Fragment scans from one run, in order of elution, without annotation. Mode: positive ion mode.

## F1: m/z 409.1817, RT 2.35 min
large [>15%]: 278.161; 409.184. small [<15%]: 137.024; 169.084; 199.111; 211.149; 225.110; 241.120; 243.107; 251.118; 276.146; 279.160; 312.143; 407.118.

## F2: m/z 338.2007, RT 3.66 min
large [>15%]: 105.070; 107.047; 119.086; 127.116; 135.090; 136.051; 138.045; 149.096; 159.083; 173.132; 176.077; 279.160; 336.189; 338.200.

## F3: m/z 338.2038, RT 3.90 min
large [>15%]: 95.085; 121.063; 125.059; 127.073; 128.122; 143.079; 157.103; 162.066; 176.111; 186.080; 260.154; 266.088; 336.188; 338.205.

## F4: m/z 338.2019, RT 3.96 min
large [>15%]: 105.074; 107.049; 109.076; 122.062; 131.085; 154.978; 165.089; 201.044; 249.149; 250.141; 291.158; 319.183; 320.188; 338.203.

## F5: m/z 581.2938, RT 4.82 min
large [>15%]: 125.095; 153.090; 155.105; 175.110; 189.115; 227.129; 363.216; 437.245; 463.268; 464.267; 561.334; 578.346; 579.347; 581.296.

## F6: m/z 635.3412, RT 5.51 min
large [>15%]: 189.111; 227.128; 249.110; 409.221; 475.230; 633.357; 635.338. small [<15%]: 97.100; 107.087; 147.116; 171.104; 185.117; 411.234; 447.238.

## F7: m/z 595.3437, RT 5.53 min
large [>15%]: 125.093; 595.344. small [<15%]: 123.078; 125.058; 135.079; 143.104; 209.116; 227.128; 275.129; 407.240; 409.217; 435.237; 437.214; 593.334.

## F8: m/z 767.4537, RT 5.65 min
large [>15%]: 227.128; 765.441; 767.454. small [<15%]: 107.086; 184.072; 195.099; 209.116; 211.094; 245.134; 291.195; 353.225; 437.208; 577.329; 579.351.

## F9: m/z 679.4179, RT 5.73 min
large [>15%]: 184.073; 227.130; 677.352; 679.414. small [<15%]: 107.085; 125.096; 133.099; 153.092; 167.104; 203.111; 249.113; 475.229; 477.293; 491.319.

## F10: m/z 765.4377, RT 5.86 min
large [>15%]: 227.129; 577.334; 763.418; 765.436. small [<15%]: 126.100; 167.111; 228.132; 309.152; 351.217; 415.236; 437.214; 578.334; 595.310; 762.412.

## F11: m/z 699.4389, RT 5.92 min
large [>15%]: 107.087; 227.126; 697.428; 699.442. small [<15%]: 97.063; 125.095; 133.099; 183.099; 189.112; 199.153; 213.130; 355.214; 479.319; 697.329.

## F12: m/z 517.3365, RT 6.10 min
large [>15%]: 104.106; 184.073; 227.125. small [<15%]: 124.998; 125.096; 131.084; 139.077; 149.095; 151.077; 189.096; 213.119; 227.195; 245.136; 515.370.

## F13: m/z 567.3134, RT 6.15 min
large [>15%]: 211.092; 379.208; 393.227; 565.368; 567.314. small [<15%]: 193.128; 271.161; 273.187; 291.190; 307.185; 371.240; 423.201; 487.367; 564.356.

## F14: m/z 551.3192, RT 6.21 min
large [>15%]: 173.122; 193.121; 194.126; 245.139; 291.198; 549.337; 551.318. small [<15%]: 97.100; 111.078; 189.115; 227.129; 267.169; 391.206; 548.365.

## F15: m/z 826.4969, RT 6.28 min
large [>15%]: 125.100; 145.050; 189.109; 227.129; 228.130; 245.139; 313.275; 483.366; 484.373. small [<15%]: 163.110; 184.074; 195.107; 255.230; 823.488.

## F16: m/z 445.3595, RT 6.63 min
large [>15%]: 443.333.

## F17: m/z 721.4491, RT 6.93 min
large [>15%]: 303.184; 703.432; 719.434; 721.448. small [<15%]: 135.079; 184.073; 189.114; 227.128; 285.172; 312.365; 321.197; 401.221; 533.345; 718.441.

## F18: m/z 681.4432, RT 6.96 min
large [>15%]: 125.096; 184.074; 189.112; 213.112; 227.128; 397.220; 493.343; 678.473; 679.432; 681.442. small [<15%]: 211.145; 492.333; 521.350; 679.330.

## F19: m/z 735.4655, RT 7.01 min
large [>15%]: 217.144; 547.361; 732.451; 733.448; 735.460. small [<15%]: 163.112; 171.106; 184.072; 223.095; 227.130; 312.358; 321.244; 437.217; 545.345.

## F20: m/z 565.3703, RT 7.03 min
large [>15%]: 279.194; 563.348; 565.370. small [<15%]: 89.066; 190.130; 190.169; 239.130; 245.135; 291.159; 321.237; 485.397; 507.329; 562.402; 563.389.

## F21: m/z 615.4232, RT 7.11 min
large [>15%]: 615.423. small [<15%]: 97.099; 125.095; 270.318; 285.148; 297.245; 301.176; 303.193; 317.171; 345.207; 409.228; 465.293; 553.418; 613.408.

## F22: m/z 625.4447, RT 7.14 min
large [>15%]: 622.029; 623.032. small [<15%]: 199.147; 215.140; 223.149; 227.178; 229.160; 299.195; 349.269; 419.332; 475.996; 540.007; 623.416; 625.446.

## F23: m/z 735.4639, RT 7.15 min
large [>15%]: 545.342; 717.463; 732.438; 733.449; 735.464. small [<15%]: 211.094; 227.128; 283.022; 312.363; 319.222; 409.278; 437.214; 546.356; 547.362.

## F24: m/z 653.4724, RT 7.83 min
large [>15%]: 157.092; 184.073; 211.093; 227.129; 465.368; 650.433; 651.440; 653.471. small [<15%]: 161.132; 189.115; 189.167; 197.082; 221.135; 466.377.

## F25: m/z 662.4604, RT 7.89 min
large [>15%]: 133.085; 177.111; 184.072; 189.113; 213.114; 227.128; 283.176; 333.184; 387.199; 409.185; 455.335; 659.444; 660.450; 662.465.

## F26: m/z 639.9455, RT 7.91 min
large [>15%]: 121.098; 125.096; 133.086; 177.111; 189.113; 221.137; 283.186; 317.172; 636.439; 637.427; 638.432. small [<15%]: 89.059; 175.095; 369.223.

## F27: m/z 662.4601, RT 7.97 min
large [>15%]: 89.058; 133.085; 177.112; 178.116; 184.074; 221.140; 239.152; 283.178; 333.180; 377.213; 378.217; 525.288; 659.445; 662.463.

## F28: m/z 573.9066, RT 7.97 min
large [>15%]: 89.059; 97.100; 107.087; 133.086; 177.114; 203.145; 235.125; 239.150; 283.176; 313.269; 333.187; 489.303; 505.347; 551.291.

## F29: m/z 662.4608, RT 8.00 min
large [>15%]: 175.098; 177.112; 184.074; 215.123; 227.128; 229.141; 269.174; 313.274; 314.280; 353.230; 467.369; 507.403; 659.442; 662.466.

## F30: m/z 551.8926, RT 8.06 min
large [>15%]: 89.059; 133.086; 175.096; 177.113; 221.136; 283.174; 298.345; 333.187; 377.216; 421.242; 513.381; 525.290; 549.376; 550.375.

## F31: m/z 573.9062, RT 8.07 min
large [>15%]: 89.058; 113.057; 133.087; 177.110; 234.123; 283.173; 289.162; 333.190; 377.213; 421.231; 455.330; 481.269; 569.303; 571.415.

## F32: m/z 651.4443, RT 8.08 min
large [>15%]: 184.072; 211.093; 395.206; 649.433; 651.446. small [<15%]: 129.057; 189.109; 227.130; 245.131; 275.161; 396.204; 463.331; 477.353; 491.332.

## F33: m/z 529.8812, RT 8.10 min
large [>15%]: 102.067; 117.088; 119.086; 133.088; 177.113; 210.127; 222.146; 239.146; 267.271; 275.123; 285.276; 289.157; 339.289; 527.395.

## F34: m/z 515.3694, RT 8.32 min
large [>15%]: 233.115; 261.147; 513.415; 515.367. small [<15%]: 109.065; 135.115; 145.103; 163.110; 167.106; 213.111; 234.119; 235.128; 262.150; 327.297.

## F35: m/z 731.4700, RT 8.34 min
large [>15%]: 249.110; 475.230; 731.470. small [<15%]: 179.105; 211.093; 227.128; 250.114; 476.236; 505.353; 506.353; 543.364; 544.367; 729.482; 729.532.

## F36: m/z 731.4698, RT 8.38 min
large [>15%]: 163.111; 193.083; 227.132; 249.109; 401.234; 447.270; 543.358; 728.512; 729.476; 729.524; 731.472. small [<15%]: 185.117; 251.089; 577.414.

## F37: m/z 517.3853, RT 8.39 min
large [>15%]: 261.146; 517.385. small [<15%]: 111.115; 181.165; 235.130; 259.156; 262.148; 263.152; 275.167; 345.240; 514.414; 515.366.

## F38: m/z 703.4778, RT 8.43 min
large [>15%]: 227.128; 249.111; 701.488; 703.477. small [<15%]: 97.101; 211.098; 213.112; 345.204; 419.243; 447.239; 449.249; 497.383; 543.369; 667.475.

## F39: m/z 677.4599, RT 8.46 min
large [>15%]: 677.459. small [<15%]: 125.097; 133.103; 189.110; 195.101; 211.095; 227.127; 421.218; 489.357; 505.351; 506.350; 551.328; 674.459; 675.472.

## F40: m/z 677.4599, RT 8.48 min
large [>15%]: 675.477; 677.458. small [<15%]: 177.092; 189.113; 195.100; 227.125; 317.172; 361.220; 419.239; 421.221; 422.224; 489.354; 505.351; 674.473.

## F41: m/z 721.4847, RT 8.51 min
large [>15%]: 719.500; 721.487. small [<15%]: 95.084; 189.087; 211.095; 227.128; 249.111; 437.217; 511.398; 531.361; 533.379; 534.388; 535.389; 718.492.

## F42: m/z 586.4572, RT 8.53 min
large [>15%]: 95.088; 149.097; 167.110; 179.108; 183.099; 195.102; 213.107; 229.154; 263.162; 275.168; 293.177; 303.158; 331.147; 583.616.

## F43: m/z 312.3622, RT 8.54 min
large [>15%]: 312.362. small [<15%]: 109.063; 114.127; 123.080; 135.043; 161.100; 177.085; 200.110.

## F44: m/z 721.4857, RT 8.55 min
large [>15%]: 533.382; 718.499; 719.501; 721.487. small [<15%]: 175.132; 189.117; 211.095; 227.127; 233.180; 333.160; 399.215; 437.217; 463.266; 511.400.

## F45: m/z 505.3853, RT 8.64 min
large [>15%]: 505.385. small [<15%]: 125.123; 131.051; 131.087; 147.120; 179.113; 185.130; 207.020; 221.116; 228.878; 233.115; 449.333; 503.288; 503.371.

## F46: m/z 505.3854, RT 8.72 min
large [>15%]: 505.387. small [<15%]: 87.105; 97.097; 107.084; 123.037; 158.095; 190.081; 193.085; 197.082; 359.291; 457.268; 460.465; 503.287; 503.359.

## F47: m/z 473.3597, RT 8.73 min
large [>15%]: 111.078; 191.102; 473.360. small [<15%]: 90.999; 93.067; 121.067; 123.047; 177.114; 191.183; 217.123; 236.135; 253.045; 365.170; 471.327.

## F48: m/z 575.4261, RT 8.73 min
large [>15%]: 223.090; 317.172; 319.185; 320.185; 573.412; 575.427. small [<15%]: 123.041; 163.110; 275.209; 289.134; 293.140; 293.174; 412.362; 573.484.

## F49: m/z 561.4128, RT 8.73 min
large [>15%]: 277.140; 305.173; 559.394; 559.514; 561.411. small [<15%]: 87.044; 145.108; 210.117; 246.113; 249.109; 298.351; 306.176; 343.322; 545.424.

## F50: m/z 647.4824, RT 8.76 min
large [>15%]: 361.198; 391.245; 645.470; 647.479. small [<15%]: 111.044; 125.098; 333.168; 335.182; 363.212; 389.228; 392.250; 393.258; 644.173; 644.460.

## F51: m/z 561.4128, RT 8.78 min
large [>15%]: 559.395; 559.515; 561.412. small [<15%]: 150.099; 204.188; 249.111; 277.142; 278.146; 282.286; 301.175; 302.179; 305.168; 491.382; 558.420.

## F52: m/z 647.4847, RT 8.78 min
large [>15%]: 335.180; 361.197; 361.236; 391.244; 645.469; 647.480. small [<15%]: 81.069; 147.115; 347.224; 363.229; 389.231; 392.253; 561.409; 644.455.

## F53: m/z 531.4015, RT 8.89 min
large [>15%]: 223.131; 233.114; 234.121. small [<15%]: 100.051; 105.070; 135.086; 195.134; 205.090; 227.128; 235.128; 246.151; 249.151; 515.412; 531.398.

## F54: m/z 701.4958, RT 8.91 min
large [>15%]: 261.146; 417.224; 699.483; 701.494. small [<15%]: 317.174; 415.205; 418.231; 419.242; 445.258; 447.269; 449.286; 545.417; 546.418; 698.459.

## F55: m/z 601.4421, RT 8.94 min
large [>15%]: 317.172; 318.176; 601.441. small [<15%]: 136.123; 227.129; 315.160; 319.185; 320.192; 345.203; 347.225; 395.367; 412.363; 547.470; 599.425.

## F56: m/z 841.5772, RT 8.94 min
large [>15%]: 87.042; 117.090; 203.126; 227.126; 233.176; 261.170; 341.196; 359.203; 475.289; 515.323; 585.338; 587.357; 839.581; 841.577.

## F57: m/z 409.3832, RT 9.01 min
large [>15%]: 107.083; 123.118; 131.087; 158.189; 159.117; 175.147; 177.163; 186.221; 189.168; 215.162; 250.254; 298.346; 407.236; 409.389.

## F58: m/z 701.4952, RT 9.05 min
large [>15%]: 417.223; 701.495. small [<15%]: 124.087; 293.175; 361.224; 401.230; 403.251; 415.207; 416.206; 418.231; 419.238; 445.257; 643.432; 699.485.

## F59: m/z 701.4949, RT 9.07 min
large [>15%]: 417.226; 699.480; 701.493. small [<15%]: 191.108; 261.146; 317.172; 345.244; 415.210; 418.228; 419.243; 445.256; 447.270; 698.487; 698.964.

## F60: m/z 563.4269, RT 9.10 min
large [>15%]: 563.426. small [<15%]: 109.099; 136.086; 237.109; 275.163; 282.276; 283.280; 292.189; 298.349; 310.311; 311.315; 560.435; 561.327; 561.419.

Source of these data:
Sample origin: Homo sapiens
MS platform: maXis
Preparation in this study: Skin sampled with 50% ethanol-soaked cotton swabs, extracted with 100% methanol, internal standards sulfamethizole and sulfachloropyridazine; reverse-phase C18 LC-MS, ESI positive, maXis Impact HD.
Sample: material: face skin swab; treatment: immunosuppressant therapy after organ transplant; clinical group: transplant recipients, chronic illness; time: lab visit; side: Left; method: reverse phase C18, ESI positive, maXis Impact HD; extract: methanol 100%
Dataset: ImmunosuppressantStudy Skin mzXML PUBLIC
